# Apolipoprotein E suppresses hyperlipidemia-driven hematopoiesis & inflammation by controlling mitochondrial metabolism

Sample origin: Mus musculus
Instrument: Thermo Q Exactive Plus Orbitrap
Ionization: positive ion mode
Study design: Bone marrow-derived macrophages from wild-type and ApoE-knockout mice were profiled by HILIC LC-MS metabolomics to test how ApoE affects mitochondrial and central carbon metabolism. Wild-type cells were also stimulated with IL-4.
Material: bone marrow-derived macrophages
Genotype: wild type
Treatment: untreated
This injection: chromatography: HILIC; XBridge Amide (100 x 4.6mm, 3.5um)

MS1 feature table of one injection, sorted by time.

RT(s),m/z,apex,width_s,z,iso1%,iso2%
788,439.156,8.2e4,7,-,-,-
788,220.004,7.8e4,15,-,-,-
788,142.045,7.8e4,14,-,-,-
788,356.076,7.7e4,8,-,-,-
788,142.037,6.4e4,12,-,-,-
788,262.026,6.4e4,17,-,-,-
788,245.999,5.8e4,24,-,-,-
788,631.028,5.8e4,8,-,-,-
788,175.119,5.4e4,17,-,-,-
790,142.021,4.3e5,19,-,-,-
790,142.031,3.6e5,15,-,-,-
790,143.024,2.1e5,19,-,-,-
790,590.089,1.8e5,10,-,-,-
790,569.055,1.5e5,12,-,-,-
790,171.186,1.3e5,58,-,-,-
790,397.102,1.3e5,8,-,-,-
790,214.047,1.1e5,14,-,-,-
790,591.037,9.5e4,14,-,-,-
790,142.090,8.1e4,15,-,-,-
790,164.001,7.4e4,22,-,-,-
790,444.031,6.3e4,7,-,-,-
792,428.036,1.5e6,26,1,10,4
792,337.171,3.5e5,19,-,-,-
792,142.036,8.8e4,17,-,-,-
792,142.088,8.5e4,17,-,-,-
792,142.015,5.6e4,17,-,-,-
792,148.097,5.3e4,107,-,-,-
793,465.992,6.2e4,31,-,-,-
795,192.050,4.4e5,10,-,-,-
795,164.003,4.8e4,9,-,-,-
797,158.165,6.3e5,247,-,-,-
797,450.019,3.5e5,29,1,15,-
797,64.018,9.3e4,34,-,-,-
797,472.001,9.1e4,26,-,-,-
797,164.074,8.3e4,31,-,-,-
797,398.129,7.5e4,9,-,-,-
797,83.063,7.0e4,44,-,-,-
797,84.057,6.5e4,7,-,-,-
799,277.103,1.9e5,12,-,-,-
799,133.134,1.2e5,26,-,-,-
